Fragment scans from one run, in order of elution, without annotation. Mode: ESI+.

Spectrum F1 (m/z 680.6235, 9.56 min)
strong (>30%): 680.6198
medium (5-30%): 663.4537 515.4097 607.3929 329.2149
weak (<5%): 551.3224 532.4393 495.2698 143.0173 532.3931 492.4037 515.3727 532.1629 478.4065 329.2371 413.2977 301.2210 515.3359 434.0227

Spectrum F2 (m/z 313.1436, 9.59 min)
strong (>30%): 149.0228 91.0550
medium (5-30%): 205.0846 313.1442 222.1280 212.1396 296.1953
weak (<5%): 88.1120 121.0315 226.1174 159.1176 212.0907 184.1074 240.1402 131.0868 127.0954 102.1275 170.1165 307.9576 211.1076 296.2171 201.0975

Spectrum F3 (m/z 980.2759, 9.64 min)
strong (>30%): 980.2723 429.0873 503.1058
medium (5-30%): 355.0696 281.0509 299.0619 963.2498 221.0842 415.0365 341.0180 359.0284 295.1031
weak (<5%): 963.7258 239.0946 369.1221 977.1329 225.0425 725.1610 207.0321 489.0541 577.1246 149.0443

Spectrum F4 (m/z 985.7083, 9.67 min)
strong (>30%): 985.7080
medium (5-30%): 431.0864 432.0862 357.0673 505.1046 506.1043 507.1021 433.0840 301.0591 430.0875 356.0686 299.0610 358.0679 300.0616 355.0692 361.0262
weak (<5%): 429.0880 359.0655 504.1075 508.1024 302.0597 283.0479

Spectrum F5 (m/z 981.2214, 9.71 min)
strong (>30%): 429.0899 504.1096 430.0918 503.1086 355.0714 356.0724 299.0633 281.0526 964.2513
medium (5-30%): 221.0852 359.0300 341.0192 415.0379 300.0640 282.0530 978.1202 295.1043 239.0962 416.0383 964.7305 342.0194 369.1228

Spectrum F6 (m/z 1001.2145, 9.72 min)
strong (>30%): 986.2518
medium (5-30%): 1001.2071 986.7132
weak (<5%): 985.7082 507.1035 357.0697 431.0897 301.0607 505.1071 432.0832 433.0880 506.1082 299.0615

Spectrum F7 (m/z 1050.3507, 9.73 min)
strong (>30%): 1050.3480 1001.2006
medium (5-30%): 88.1126 986.2493 1001.6863 986.7060
weak (<5%): 1015.8289 955.5636 986.7430 999.8317 88.0767 1000.7515 985.7074 941.5421 986.1954 983.1022 1001.7580 1046.9884 1000.7244 997.9626 991.4549

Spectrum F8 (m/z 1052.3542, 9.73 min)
strong (>30%): 1052.3514 1050.3495
medium (5-30%): 88.1130 1001.2034
weak (<5%): 1050.8514 1050.7133 1001.6978 1049.0216 986.2365 88.0774 89.1156 999.8098 986.2794 1001.6763 990.8173 1050.7793 1050.2661 986.6877 1050.8170 1050.6152 992.3906 1001.7985

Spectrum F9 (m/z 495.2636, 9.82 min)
strong (>30%): 478.3885 413.2660
medium (5-30%): 495.2683
weak (<5%): 478.3500 102.1283 478.3060 449.3356 478.3314

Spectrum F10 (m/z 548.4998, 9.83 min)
strong (>30%): 515.4114 475.4122 548.5018
medium (5-30%): 532.4350 419.3513 329.2109 143.0159 149.0594 167.0688 531.3879 329.2267 413.2647 531.4692 107.0482 478.4012 451.3557 419.3768 532.3907 500.4227 500.5079
weak (<5%): 468.3887 546.7231

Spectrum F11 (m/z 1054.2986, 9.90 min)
strong (>30%): 1054.2899 355.0690
medium (5-30%): 503.1059 429.0873 1037.2681 281.0509 577.1255 299.0620 221.0841 415.0361 295.1033 341.0178 369.1218
weak (<5%): 239.0947 1050.9137 359.0280 489.0544 225.0428 799.1814 207.0320 1021.2365 373.0798

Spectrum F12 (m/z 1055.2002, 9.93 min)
strong (>30%): 355.0697 429.0885 356.0713 503.1073 504.1081 430.0907 1038.2697 281.0513 221.0847 299.0626
medium (5-30%): 578.1267 295.1036 577.1255 1051.9100 415.0370 282.0517 341.0185 239.0951 369.1220 416.0376 300.0634 222.0852

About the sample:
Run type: standard
Material: lipid standards
Project: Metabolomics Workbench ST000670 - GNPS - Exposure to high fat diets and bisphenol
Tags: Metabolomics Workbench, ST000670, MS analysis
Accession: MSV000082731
